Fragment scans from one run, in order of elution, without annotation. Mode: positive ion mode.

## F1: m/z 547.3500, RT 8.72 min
{"mz_array": [165.0775, 176.9874, 341.0969, 362.3273, 371.2919, 447.0186, 448.3475, 455.3746, 484.4267, 487.2511, 488.4207, 489.2971, 491.2553, 501.4660, 502.3481, 515.2328, 529.4316, 530.4604],
 "intensity_array": [66, 42, 100, 94, 117, 59, 80, 36, 56, 354, 229, 50, 62, 81, 524, 694, 468, 999]}

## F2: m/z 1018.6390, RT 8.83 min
{"mz_array": [412.9518, 531.2953, 532.3910, 567.3818, 582.5416, 598.2696, 671.4399, 767.4889, 880.6097, 896.8551, 934.3217, 956.2742, 960.0927, 969.0312, 986.8203, 1000.7893, 1001.9199, 1018.6418],
 "intensity_array": [214, 402, 999, 237, 231, 200, 242, 400, 301, 180, 488, 161, 277, 357, 200, 582, 220, 613]}

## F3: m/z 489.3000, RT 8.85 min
{"mz_array": [376.2125, 377.2222, 431.2176, 432.2969, 433.2968],
 "intensity_array": [74, 121, 25, 290, 999]}

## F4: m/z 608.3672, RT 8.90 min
{"mz_array": [266.1609, 321.1924, 423.4056, 433.2373, 510.4931, 527.5570, 547.2475, 548.1644, 549.2335, 550.2206, 552.6246, 563.2676, 572.3265, 577.3243, 590.4730, 591.4092, 592.2166, 608.3623],
 "intensity_array": [114, 112, 161, 215, 362, 194, 381, 246, 101, 278, 224, 999, 163, 121, 971, 955, 123, 282]}

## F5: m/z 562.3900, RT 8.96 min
{"mz_array": [199.1132, 255.1919, 310.1458, 475.3828, 481.1769, 487.3349, 488.2365, 489.2752, 499.5524, 502.3213, 506.5615, 515.2764, 517.2948, 526.3479, 532.2740, 544.4126, 545.4261, 546.1782],
 "intensity_array": [72, 55, 60, 70, 71, 999, 79, 194, 86, 118, 92, 54, 669, 86, 62, 485, 349, 55]}

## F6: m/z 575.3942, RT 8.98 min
{"mz_array": [214.1047, 232.1815, 281.1227, 297.2263, 355.2210, 404.3134, 418.4667, 477.5578, 487.4181, 488.3533, 494.3755, 512.1688, 514.1346, 517.3511, 530.4191, 533.3385, 557.4163, 558.8099],
 "intensity_array": [56, 68, 99, 52, 53, 63, 48, 214, 320, 999, 47, 116, 55, 113, 565, 108, 262, 113]}

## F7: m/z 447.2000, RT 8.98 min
{"mz_array": [165.0304, 241.0607, 273.2200, 297.1236, 335.0793, 353.1860, 361.0223, 391.1409, 447.2036],
 "intensity_array": [39, 14, 26, 31, 7, 313, 6, 173, 999]}

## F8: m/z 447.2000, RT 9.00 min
{"mz_array": [99.0993, 141.0912, 149.0042, 273.2894, 289.0847, 297.2123, 307.2192, 311.2645, 335.1652, 353.2144, 391.1797, 392.1337, 402.3329, 411.3081, 429.2351, 431.1210],
 "intensity_array": [60, 205, 31, 103, 217, 24, 106, 34, 24, 592, 999, 34, 26, 27, 72, 309]}

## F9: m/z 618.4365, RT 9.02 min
{"mz_array": [131.9827, 291.2009, 335.3261, 447.2791, 487.4690, 519.3694, 541.9293, 546.3822, 551.9960, 555.4130, 558.4053, 559.4780, 560.3806, 573.4081, 575.4335, 583.4016, 600.3759, 601.4319],
 "intensity_array": [440, 96, 136, 61, 61, 80, 60, 128, 108, 185, 96, 58, 460, 999, 78, 105, 530, 316]}

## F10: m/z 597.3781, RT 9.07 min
{"mz_array": [337.3800, 355.0375, 356.2615, 370.2439, 379.9473, 426.2547, 450.3261, 453.3573, 492.2622, 509.0351, 533.7383, 537.2733, 541.2654, 552.2693, 553.3798, 561.4934, 579.3528, 580.2804],
 "intensity_array": [198, 393, 270, 406, 234, 158, 246, 237, 283, 207, 173, 246, 928, 884, 185, 453, 999, 376]}

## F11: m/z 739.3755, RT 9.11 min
{"mz_array": [168.9444, 399.3364, 531.3925, 545.4297, 554.5322, 631.2955, 635.6032, 636.6119, 641.6101, 651.4968, 652.4309, 679.4099, 695.3036, 696.6927, 701.4272, 704.5125, 721.4056, 722.5403],
 "intensity_array": [147, 157, 281, 759, 671, 326, 195, 148, 936, 207, 180, 313, 263, 173, 344, 219, 999, 352]}

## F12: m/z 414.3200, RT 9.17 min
{"mz_array": [85.0591, 96.9994, 111.0806, 123.1307, 145.0142, 193.1539, 211.1143, 217.1122, 235.2266, 256.2031, 271.2253, 333.2052, 337.2490, 351.1951, 355.2894, 369.1508, 396.1836, 397.3426],
 "intensity_array": [62, 46, 47, 43, 202, 188, 498, 122, 70, 43, 37, 48, 89, 123, 218, 999, 159, 129]}

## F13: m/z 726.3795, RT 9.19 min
{"mz_array": [240.0396, 311.6691, 363.4200, 541.5447, 610.3721, 628.5353, 639.5775, 663.6293, 666.2535, 667.0701, 668.0504, 682.3043, 688.4332, 690.3223, 694.6324, 708.5847, 709.4723, 724.3204],
 "intensity_array": [231, 321, 274, 388, 258, 572, 445, 268, 272, 321, 310, 259, 497, 520, 283, 999, 333, 467]}

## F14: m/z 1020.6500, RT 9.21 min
{"mz_array": [519.3901, 531.5485, 599.7217, 769.7716, 852.6522, 870.5581, 890.6246, 899.3804, 903.6504, 932.4355, 941.4940, 949.6543, 958.4523, 960.5886, 964.5621, 993.9877, 1002.6917, 1003.5360],
 "intensity_array": [481, 475, 516, 617, 453, 910, 530, 611, 593, 546, 528, 440, 755, 794, 788, 649, 999, 733]}

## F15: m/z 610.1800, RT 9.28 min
{"mz_array": [149.0441, 167.0546, 221.0831, 239.0937, 266.9972, 281.0498, 285.0083, 299.0606, 344.9751, 355.0683, 400.9822, 415.0345, 418.9930, 425.3250],
 "intensity_array": [169, 37, 271, 139, 48, 137, 286, 198, 49, 999, 97, 90, 61, 73]}

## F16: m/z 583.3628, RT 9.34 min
{"mz_array": [371.2356, 434.1340, 477.4411, 481.2737, 482.2286, 495.2956, 519.9703, 520.6480, 523.4868, 525.4133, 527.3773, 529.5240, 537.5892, 538.4773, 547.6111, 565.4816, 566.3743, 567.1253],
 "intensity_array": [44, 26, 32, 394, 999, 31, 49, 30, 30, 160, 164, 29, 37, 45, 49, 154, 62, 35]}

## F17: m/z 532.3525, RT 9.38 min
{"mz_array": [319.1077, 375.1705, 431.2327, 487.2948, 532.3522],
 "intensity_array": [39, 999, 780, 278, 49]}

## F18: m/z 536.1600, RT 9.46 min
{"mz_array": [149.0442, 167.0546, 221.0832, 223.0623, 281.0499, 299.0604, 341.0163, 344.9750, 359.0267, 377.1753, 378.1801, 415.0347, 433.2392, 434.2412, 435.2445, 476.8683, 490.3037, 503.1052],
 "intensity_array": [461, 100, 99, 101, 774, 999, 87, 135, 106, 62, 58, 566, 60, 118, 51, 100, 90, 94]}

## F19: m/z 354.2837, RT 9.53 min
{"mz_array": [103.0629, 175.0507, 309.1878, 319.2185, 336.1864, 337.2143],
 "intensity_array": [999, 774, 51, 24, 110, 382]}

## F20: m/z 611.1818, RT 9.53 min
{"mz_array": [149.0440, 221.0826, 222.0837, 223.0800, 239.0932, 281.0504, 283.0465, 285.0081, 286.0100, 287.0054, 299.0607, 301.0575, 355.0679, 356.0680, 357.0657, 402.9813, 417.0327, 420.9928],
 "intensity_array": [255, 281, 80, 140, 159, 152, 108, 318, 103, 255, 196, 174, 691, 384, 999, 93, 147, 95]}

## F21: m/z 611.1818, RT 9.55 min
{"mz_array": [221.0596, 281.0741, 283.1200, 355.0561, 356.0686, 357.0348, 371.0856, 372.9480, 427.3407, 490.8959, 514.4203, 549.3696, 556.3841, 567.3274, 579.2816, 593.6305, 594.5070, 595.2079],
 "intensity_array": [44, 51, 53, 718, 370, 999, 39, 69, 61, 56, 39, 125, 95, 125, 59, 47, 163, 718]}

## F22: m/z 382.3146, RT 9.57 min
{"mz_array": [74.9994, 103.0395, 123.0815, 173.1790, 175.0715, 220.2499, 271.3119, 291.1746, 293.2230, 298.3032, 309.2160, 319.2159, 326.2413, 336.4078, 337.3295, 340.7210, 364.2551, 365.2900],
 "intensity_array": [26, 999, 32, 28, 511, 30, 44, 32, 28, 54, 30, 114, 31, 36, 285, 37, 583, 365]}

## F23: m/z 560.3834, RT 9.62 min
{"mz_array": [184.1696, 269.1458, 342.9793, 361.2098, 413.3723, 419.1562, 431.2292, 461.3739, 473.4439, 485.3595, 487.3065, 497.3457, 504.3653, 515.5027, 522.3015, 525.0834, 542.3969, 543.3945],
 "intensity_array": [187, 150, 165, 170, 181, 251, 278, 999, 165, 225, 373, 378, 209, 673, 202, 150, 554, 814]}

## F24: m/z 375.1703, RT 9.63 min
{"mz_array": [263.0457, 319.1083, 375.1709],
 "intensity_array": [488, 999, 504]}

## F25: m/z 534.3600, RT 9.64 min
{"mz_array": [263.9009, 288.9078, 300.9080, 306.9173, 318.9209, 319.1064, 320.1090, 321.1147, 322.9095, 375.1729, 376.1739, 377.1766, 415.8544, 432.2371, 433.2394, 474.8687, 489.3024, 492.8753],
 "intensity_array": [60, 233, 167, 110, 30, 79, 150, 80, 38, 150, 772, 999, 44, 136, 287, 163, 48, 62]}

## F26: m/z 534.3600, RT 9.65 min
{"mz_array": [431.3418, 432.2823, 433.2710, 487.4474, 488.3672, 489.3353],
 "intensity_array": [28, 163, 183, 54, 548, 999]}

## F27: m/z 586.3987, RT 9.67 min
{"mz_array": [191.0464, 362.4008, 421.4299, 431.2961, 468.2833, 487.3194, 488.3039, 491.1069, 523.4442, 525.6732, 526.3466, 527.5435, 537.4859, 541.4360, 545.3262, 551.3671, 568.3555, 569.4594],
 "intensity_array": [39, 33, 34, 91, 44, 999, 72, 37, 133, 67, 260, 56, 50, 213, 140, 54, 224, 300]}

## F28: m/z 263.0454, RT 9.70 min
{"mz_array": [121.0555, 137.0443, 147.0856, 149.1142, 161.1898, 163.0915, 165.0316, 177.0890, 189.1493, 202.9767, 204.8380, 207.1064, 217.1648, 219.0547, 220.9068, 230.2314, 245.1254, 246.0962],
 "intensity_array": [39, 56, 54, 61, 54, 61, 61, 57, 78, 123, 50, 45, 113, 78, 111, 90, 999, 47]}

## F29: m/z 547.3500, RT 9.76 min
{"mz_array": [288.3603, 362.2411, 371.2114, 425.4054, 432.3132, 471.1476, 484.3051, 485.4870, 487.4516, 488.3912, 489.4339, 491.2510, 502.3141, 504.2993, 515.3438, 529.4020, 530.4104, 538.4951],
 "intensity_array": [48, 237, 72, 49, 40, 71, 123, 64, 253, 125, 42, 44, 650, 39, 100, 851, 999, 170]}

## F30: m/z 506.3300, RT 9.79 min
{"mz_array": [97.0641, 104.9692, 110.9869, 137.0396, 170.7997, 201.0900, 245.8124, 246.7332, 266.9698, 353.1853, 375.1713, 376.1736, 377.1765, 432.2357, 433.2385, 437.2783, 461.2188, 489.3008],
 "intensity_array": [42, 37, 38, 35, 32, 37, 35, 32, 32, 61, 57, 393, 597, 273, 999, 39, 897, 577]}

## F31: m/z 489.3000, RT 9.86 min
{"mz_array": [290.7235, 319.1071, 320.1106, 321.1140, 375.1713, 376.1737, 377.1765, 416.4290, 431.2236, 432.2375, 433.2397],
 "intensity_array": [21, 59, 222, 213, 66, 606, 999, 21, 27, 39, 90]}

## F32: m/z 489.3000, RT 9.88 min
{"mz_array": [376.1698, 377.1632, 431.2364, 432.2751, 433.2510],
 "intensity_array": [74, 112, 22, 285, 999]}

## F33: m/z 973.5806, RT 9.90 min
{"mz_array": [263.0925, 319.1102, 375.2086, 431.2042, 469.0813, 487.3188, 721.6117, 812.7400, 886.4924, 911.4719, 937.5479, 955.9772, 968.3049],
 "intensity_array": [52, 33, 521, 367, 22, 999, 25, 31, 32, 21, 44, 38, 51]}

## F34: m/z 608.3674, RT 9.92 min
{"mz_array": [184.0446, 267.2700, 423.4865, 433.5042, 465.3550, 467.4292, 487.4002, 495.2767, 503.1933, 510.4890, 545.5032, 548.4114, 552.3889, 553.1929, 563.4425, 572.2140, 590.2388, 591.2728],
 "intensity_array": [171, 220, 272, 146, 231, 197, 113, 108, 170, 390, 145, 164, 149, 104, 477, 113, 846, 999]}

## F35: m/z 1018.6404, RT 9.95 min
{"mz_array": [275.2504, 492.5783, 531.2753, 625.2218, 720.4767, 726.6249, 819.6677, 833.9852, 874.5963, 877.5458, 878.5681, 897.6284, 900.9733, 908.5146, 913.8839, 960.4789, 961.0864, 974.9104],
 "intensity_array": [217, 232, 999, 218, 239, 342, 377, 239, 236, 340, 317, 371, 276, 286, 271, 226, 235, 303]}

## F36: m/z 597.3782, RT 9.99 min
{"mz_array": [323.0754, 351.2094, 356.0277, 412.3801, 498.4042, 499.4915, 524.4266, 534.2079, 534.9069, 538.0984, 540.3069, 541.3214, 552.3628, 555.7979, 561.4525, 567.4170, 579.4238, 580.2780],
 "intensity_array": [163, 163, 157, 212, 126, 127, 249, 157, 113, 236, 144, 739, 404, 121, 164, 112, 999, 485]}

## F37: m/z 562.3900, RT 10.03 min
{"mz_array": [311.2614, 433.3382, 449.3216, 457.3790, 461.1965, 474.7740, 481.4772, 487.3104, 489.5378, 494.3683, 499.3305, 502.4799, 504.3652, 517.3599, 526.3680, 544.4032, 545.3907, 554.1729],
 "intensity_array": [103, 145, 176, 72, 77, 91, 114, 827, 93, 128, 228, 96, 111, 999, 72, 498, 225, 110]}

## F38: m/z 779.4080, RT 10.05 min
{"mz_array": [185.0355, 187.0312, 199.1199, 256.2656, 331.2059, 331.9915, 573.3077, 594.5125, 647.3984, 719.6361, 761.5729],
 "intensity_array": [170, 127, 34, 20, 999, 46, 113, 29, 43, 25, 68]}

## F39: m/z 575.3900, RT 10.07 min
{"mz_array": [335.3640, 390.3454, 432.2599, 469.3871, 477.5288, 487.4365, 488.3134, 501.7295, 512.4706, 517.5662, 519.3359, 530.4519, 531.6067, 544.8829, 552.8940, 557.4839, 558.4693, 566.9332],
 "intensity_array": [84, 113, 146, 104, 251, 260, 999, 95, 191, 215, 162, 912, 98, 112, 103, 966, 186, 84]}

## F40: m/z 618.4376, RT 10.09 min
{"mz_array": [132.0959, 291.2217, 335.2396, 447.1623, 496.9350, 519.3624, 520.5320, 537.5466, 546.5004, 555.4079, 558.4601, 559.4393, 560.4457, 573.4294, 582.5668, 600.4422, 601.4136, 609.8198],
 "intensity_array": [478, 126, 90, 111, 64, 104, 72, 96, 189, 240, 67, 144, 814, 999, 75, 377, 245, 106]}

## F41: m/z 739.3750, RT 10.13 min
{"mz_array": [253.0654, 319.1638, 545.3434, 554.4761, 579.5317, 617.1250, 626.6784, 641.5948, 651.2548, 652.5135, 653.4432, 668.3658, 679.4072, 681.0800, 683.5735, 690.8480, 695.4429, 721.1489],
 "intensity_array": [146, 158, 484, 519, 162, 157, 151, 999, 334, 395, 287, 176, 308, 181, 135, 136, 228, 620]}

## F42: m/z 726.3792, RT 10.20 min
{"mz_array": [273.2195, 335.2867, 407.4543, 453.3154, 491.5512, 532.5522, 536.5852, 540.7444, 541.6901, 601.4628, 628.6417, 643.2975, 655.4132, 664.5530, 665.2147, 682.2864, 691.5596, 708.4429],
 "intensity_array": [194, 152, 166, 206, 211, 271, 197, 160, 373, 356, 771, 196, 290, 301, 230, 178, 195, 999]}

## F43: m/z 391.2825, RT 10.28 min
{"mz_array": [113.0870, 148.9483, 166.9742, 261.2300, 279.1447, 280.0359, 335.2311, 373.2771],
 "intensity_array": [340, 983, 260, 146, 999, 45, 48, 68]}

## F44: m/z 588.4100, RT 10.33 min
{"mz_array": [433.2513, 487.2766, 488.3726, 489.4381, 490.4136, 507.3629, 525.3664, 526.5093, 527.3067, 529.2518, 531.2701, 532.2364, 543.3135, 545.3481, 547.3107, 553.3405, 570.1808, 571.1732],
 "intensity_array": [259, 522, 537, 681, 237, 252, 522, 293, 358, 226, 999, 254, 791, 227, 316, 314, 585, 666]}

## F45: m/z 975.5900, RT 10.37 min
{"mz_array": [375.2522, 376.2957, 377.3221, 431.2990, 432.2567, 433.3624, 487.4789, 488.4527, 489.4124, 541.3286, 617.6171, 635.4102, 854.5482, 887.3611, 888.6884, 913.5460, 957.5426, 958.8788],
 "intensity_array": [395, 583, 193, 328, 355, 103, 562, 999, 419, 75, 105, 76, 82, 82, 90, 124, 292, 101]}

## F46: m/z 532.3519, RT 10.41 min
{"mz_array": [319.1086, 375.1706, 431.2328, 487.2952, 532.3523],
 "intensity_array": [39, 999, 783, 280, 50]}

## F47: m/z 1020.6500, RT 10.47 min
{"mz_array": [532.4212, 534.6119, 536.1078, 538.9645, 574.6477, 599.2225, 634.2003, 662.0026, 767.0076, 858.6392, 871.7196, 910.3824, 923.6025, 945.9812, 952.4879, 991.2900, 1002.4977, 1003.5421],
 "intensity_array": [505, 329, 274, 255, 270, 250, 271, 261, 729, 297, 247, 466, 269, 255, 355, 291, 999, 658]}

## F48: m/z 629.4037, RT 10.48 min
{"mz_array": [100.0753, 142.1216, 143.1171, 627.2819],
 "intensity_array": [999, 28, 273, 20]}

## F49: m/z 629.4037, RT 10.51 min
{"mz_array": [142.0354, 143.0143, 341.2886, 342.2795, 385.2667, 530.3705, 531.4024, 547.2038, 566.3210, 569.3884, 573.3603, 583.4791, 584.3059, 586.3787, 588.3927, 597.3583, 611.5110, 612.4104],
 "intensity_array": [38, 999, 231, 57, 345, 351, 69, 45, 82, 98, 54, 41, 183, 170, 307, 37, 232, 70]}

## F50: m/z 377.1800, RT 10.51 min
{"mz_array": [263.0450, 264.0486, 265.0510, 319.1082, 320.1111, 321.1138, 375.1572, 377.1769],
 "intensity_array": [31, 129, 163, 32, 311, 831, 25, 999]}

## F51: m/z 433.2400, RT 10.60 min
{"mz_array": [98.9838, 149.0222, 208.9520, 210.9492, 212.9455, 264.0501, 281.7717, 313.2725, 319.1100, 320.1110, 320.9165, 321.0248, 321.1141, 322.9149, 375.1716, 376.1742, 377.0860, 377.1766],
 "intensity_array": [999, 33, 245, 333, 28, 35, 24, 25, 47, 140, 52, 35, 160, 33, 34, 238, 54, 736]}

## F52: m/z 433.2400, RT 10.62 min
{"mz_array": [210.8982, 320.9041, 322.8639, 376.1262, 377.1590, 415.2788],
 "intensity_array": [24, 142, 91, 280, 999, 47]}

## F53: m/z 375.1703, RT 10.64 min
{"mz_array": [263.0456, 319.1083, 375.1707],
 "intensity_array": [498, 999, 518]}

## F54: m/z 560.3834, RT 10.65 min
{"mz_array": [282.3510, 289.2208, 291.7728, 311.3775, 351.2962, 362.2865, 379.1997, 400.4135, 435.2997, 463.3149, 487.4228, 498.4271, 502.2106, 515.2319, 516.5201, 525.4037, 542.3519, 543.2939],
 "intensity_array": [265, 199, 238, 224, 178, 418, 188, 299, 154, 230, 895, 149, 344, 152, 221, 210, 628, 999]}

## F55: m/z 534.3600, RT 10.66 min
{"mz_array": [100.0384, 113.0799, 130.0634, 263.9004, 288.9073, 300.9080, 306.9190, 319.1099, 320.1096, 321.1129, 375.1672, 376.1736, 377.1764, 432.2346, 433.2390, 474.8712, 489.2988, 492.8772],
 "intensity_array": [30, 28, 33, 60, 150, 77, 72, 50, 128, 85, 167, 793, 999, 110, 259, 109, 41, 36]}

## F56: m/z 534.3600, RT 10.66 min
{"mz_array": [431.2544, 432.2385, 433.2430, 487.4120, 488.3484, 489.2938, 489.9026],
 "intensity_array": [31, 166, 198, 57, 509, 999, 39]}

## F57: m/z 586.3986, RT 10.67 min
{"mz_array": [201.2472, 289.2402, 386.1885, 421.2796, 431.2854, 435.4434, 486.4593, 487.3643, 488.4316, 509.2668, 512.3506, 523.3797, 526.3130, 541.3303, 545.3717, 551.3968, 568.5697, 569.4480],
 "intensity_array": [82, 43, 30, 47, 132, 128, 37, 999, 94, 30, 34, 87, 249, 107, 164, 31, 87, 583]}

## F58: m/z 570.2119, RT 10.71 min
{"mz_array": [371.3295, 385.2598, 449.1219, 465.3522, 487.2933, 489.4064, 507.4586, 509.8956, 512.4611, 525.3422, 526.2244, 552.2882, 553.3164, 554.1415],
 "intensity_array": [26, 447, 335, 53, 21, 29, 125, 29, 27, 126, 26, 581, 999, 35]}

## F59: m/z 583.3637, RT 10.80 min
{"mz_array": [339.3125, 397.4323, 411.2184, 441.4733, 481.3426, 482.2917, 485.5055, 510.4129, 525.3535, 527.1691, 537.2782, 538.3082, 539.2369, 547.2722, 553.3581, 565.4482, 566.3948, 583.3704],
 "intensity_array": [170, 90, 101, 113, 245, 999, 169, 122, 403, 200, 138, 240, 95, 95, 111, 582, 141, 84]}

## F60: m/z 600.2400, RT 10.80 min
{"mz_array": [100.1117, 114.0900, 133.0848, 177.1115, 323.7221, 331.1298, 337.0242, 375.1559, 387.1905, 393.0838, 395.0987, 422.8915, 433.1549, 449.1461, 451.1613, 513.6784, 544.1733, 600.2366],
 "intensity_array": [57, 59, 62, 29, 35, 29, 46, 28, 106, 690, 237, 29, 74, 999, 948, 30, 107, 416]}

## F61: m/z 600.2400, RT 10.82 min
{"mz_array": [327.1924, 383.3786, 393.0986, 415.2414, 449.0971, 450.1895, 451.1733, 487.4648, 494.2844, 495.5005, 496.3116, 519.5079, 537.5410, 544.1750, 554.2913, 555.1885, 582.2870, 583.4095],
 "intensity_array": [35, 28, 32, 54, 954, 66, 999, 50, 316, 34, 85, 52, 42, 61, 134, 410, 137, 360]}

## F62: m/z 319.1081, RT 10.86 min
{"mz_array": [116.0702, 187.1432, 263.0456, 319.1081],
 "intensity_array": [81, 422, 999, 343]}

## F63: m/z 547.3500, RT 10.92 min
{"mz_array": [362.3314, 387.3481, 405.3698, 442.3055, 450.3879, 455.3432, 473.3470, 484.4976, 487.1920, 489.4350, 502.2578, 511.3268, 515.3325, 529.2595, 530.3444, 531.2119, 538.3585, 538.9963],
 "intensity_array": [115, 32, 45, 53, 29, 51, 30, 43, 36, 78, 561, 21, 66, 271, 999, 38, 35, 25]}

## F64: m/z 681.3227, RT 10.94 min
{"mz_array": [194.9409, 329.8416, 358.1063, 361.3002, 493.3448, 495.4084, 496.5012, 560.1513, 565.3497, 614.4221, 620.1148, 622.0269, 623.0961, 636.6822, 649.3405, 663.4186, 664.7361, 672.5199],
 "intensity_array": [999, 46, 50, 42, 42, 51, 291, 52, 74, 63, 294, 42, 50, 79, 40, 322, 108, 43]}

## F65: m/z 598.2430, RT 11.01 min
{"mz_array": [393.0713, 449.1434, 450.1926, 494.2315, 553.1229, 580.1923, 581.3599],
 "intensity_array": [21, 999, 32, 285, 217, 32, 26]}

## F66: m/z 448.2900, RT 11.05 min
{"mz_array": [329.1226, 385.2431, 393.0757, 402.3425, 403.2232, 403.8239, 430.3354, 431.2457, 432.1387],
 "intensity_array": [101, 32, 222, 49, 999, 35, 29, 21, 39]}

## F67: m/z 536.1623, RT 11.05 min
{"mz_array": [147.0647, 149.0441, 167.0545, 221.0831, 223.0622, 225.0419, 239.0937, 281.0498, 299.0604, 326.9648, 341.0164, 344.9746, 355.0679, 359.0269, 415.0349, 417.8560, 476.8708],
 "intensity_array": [32, 542, 121, 130, 113, 37, 61, 752, 999, 57, 98, 248, 25, 178, 433, 40, 39]}

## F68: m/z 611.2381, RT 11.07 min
{"mz_array": [149.0440, 150.0431, 221.0833, 222.0835, 239.0935, 240.0958, 266.9977, 281.0496, 282.0502, 285.0083, 286.0086, 299.0601, 300.0611, 355.0681, 356.0686, 400.9820, 401.9821, 419.9945],
 "intensity_array": [570, 163, 507, 296, 228, 161, 172, 285, 233, 999, 688, 450, 299, 659, 939, 160, 295, 159]}

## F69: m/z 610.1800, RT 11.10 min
{"mz_array": [149.0441, 167.0544, 221.0833, 225.0417, 239.0937, 266.9960, 281.0500, 285.0084, 299.0604, 344.9745, 355.0683, 400.9829, 415.0349, 418.9939, 425.3246, 489.0539],
 "intensity_array": [108, 25, 213, 22, 109, 23, 108, 142, 162, 31, 999, 89, 99, 45, 62, 28]}

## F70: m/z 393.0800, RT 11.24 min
{"mz_array": [98.9774, 149.0223, 154.9496, 239.2250, 280.2328, 281.0799, 319.2856, 330.1832, 333.2294, 335.2091, 337.0072, 337.9878, 347.4017, 361.2635, 375.3064],
 "intensity_array": [22, 26, 238, 83, 27, 28, 31, 41, 46, 20, 999, 38, 22, 21, 154]}

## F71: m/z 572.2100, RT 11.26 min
{"mz_array": [387.2971, 391.3665, 409.4367, 415.3130, 449.1812, 458.4767, 467.4476, 486.2640, 491.4418, 496.1799, 498.4504, 509.4286, 512.4534, 514.4396, 527.1525, 536.0453, 554.3429, 555.4111],
 "intensity_array": [215, 43, 46, 42, 175, 44, 39, 38, 54, 46, 42, 124, 39, 42, 184, 59, 461, 999]}

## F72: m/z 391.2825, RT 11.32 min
{"mz_array": [71.1020, 113.0508, 148.9368, 166.9616, 261.0878, 279.1097, 328.2347, 346.2567, 373.2914],
 "intensity_array": [126, 302, 999, 262, 181, 955, 24, 34, 90]}

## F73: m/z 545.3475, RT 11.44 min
{"mz_array": [199.2120, 293.0926, 401.2646, 427.3726, 428.3131, 438.8699, 447.3640, 449.1951, 457.2726, 458.3696, 459.4231, 469.3783, 482.2939, 485.1500, 486.6867, 500.1484, 527.3054, 528.4917],
 "intensity_array": [84, 103, 101, 93, 147, 164, 206, 82, 102, 93, 106, 118, 201, 216, 148, 413, 999, 235]}

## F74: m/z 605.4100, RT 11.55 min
{"mz_array": [247.1914, 265.2216, 448.2325, 531.5361, 542.4202, 545.4241, 546.4016, 547.3552, 559.4876, 560.4612, 587.3553, 588.4140],
 "intensity_array": [22, 49, 20, 26, 27, 32, 139, 999, 31, 183, 47, 51]}

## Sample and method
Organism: Mus musculus
Mass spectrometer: LTQ Orbitrap Velos
Study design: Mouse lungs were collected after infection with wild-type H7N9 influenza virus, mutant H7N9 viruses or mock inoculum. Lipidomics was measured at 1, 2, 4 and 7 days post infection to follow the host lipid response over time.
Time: 1 days
Method: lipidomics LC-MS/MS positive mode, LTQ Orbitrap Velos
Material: lung
Study: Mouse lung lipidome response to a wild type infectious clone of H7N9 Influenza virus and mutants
